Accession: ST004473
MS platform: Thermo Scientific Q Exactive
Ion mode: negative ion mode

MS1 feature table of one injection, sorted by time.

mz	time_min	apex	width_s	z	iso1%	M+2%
132.057	3.19	4.3e4	3	-	-	-
82.041	3.19	3.8e4	20	-	-	-
120.057	3.19	3.6e4	10	-	-	-
95.980	3.20	2.8e5	52	-	-	-
96.977	3.20	2.0e5	52	-	-	-
174.955	3.20	3.9e4	20	-	-	-
138.876	3.21	5.2e4	2	-	-	-
129.050	3.21	5.2e4	44	-	-	-
85.974	3.21	3.9e4	31	-	-	-
114.936	3.21	3.6e4	4	-	-	-
94.951	3.22	7.3e4	14	-	-	-
157.053	3.25	1.7e5	7	-	-	-
115.004	3.26	9.2e4	13	-	-	-
95.010	3.26	8.0e4	17	-	-	-
97.041	3.26	3.8e4	32	-	-	-
163.040	3.27	4.2e5	20	-	-	-
169.017	3.27	6.9e4	24	-	-	-
158.038	3.27	6.6e4	5	-	-	-
190.087	3.28	2.0e5	16	1	12	-
158.032	3.28	4.2e4	10	-	-	-
114.936	3.28	4.1e4	4	-	-	-
129.058	3.30	6.3e4	6	-	-	-
164.043	3.30	4.3e4	21	-	-	-
72.993	3.30	4.1e4	46	-	-	-
77.969	3.30	3.6e4	52	-	-	-
180.067	3.31	5.0e4	82	-	-	-
157.053	3.33	2.4e5	5	-	-	-
215.083	3.34	8.6e4	19	-	-	-
130.019	3.34	3.8e4	14	-	-	-
299.202	3.34	3.6e4	28	-	-	-
123.056	3.35	4.4e4	65	-	-	-
134.973	3.35	3.9e4	42	-	-	-
159.000	3.36	1.2e5	14	-	-	-
130.114	3.36	3.9e4	28	-	-	-
131.070	3.37	3.3e5	26	-	-	-
176.072	3.37	2.8e5	26	1	14	-
144.101	3.37	1.9e5	15	-	-	-
159.058	3.38	3.2e5	25	1	16	-
157.053	3.38	2.2e5	20	-	-	-
156.046	3.39	1.3e5	27	-	-	-
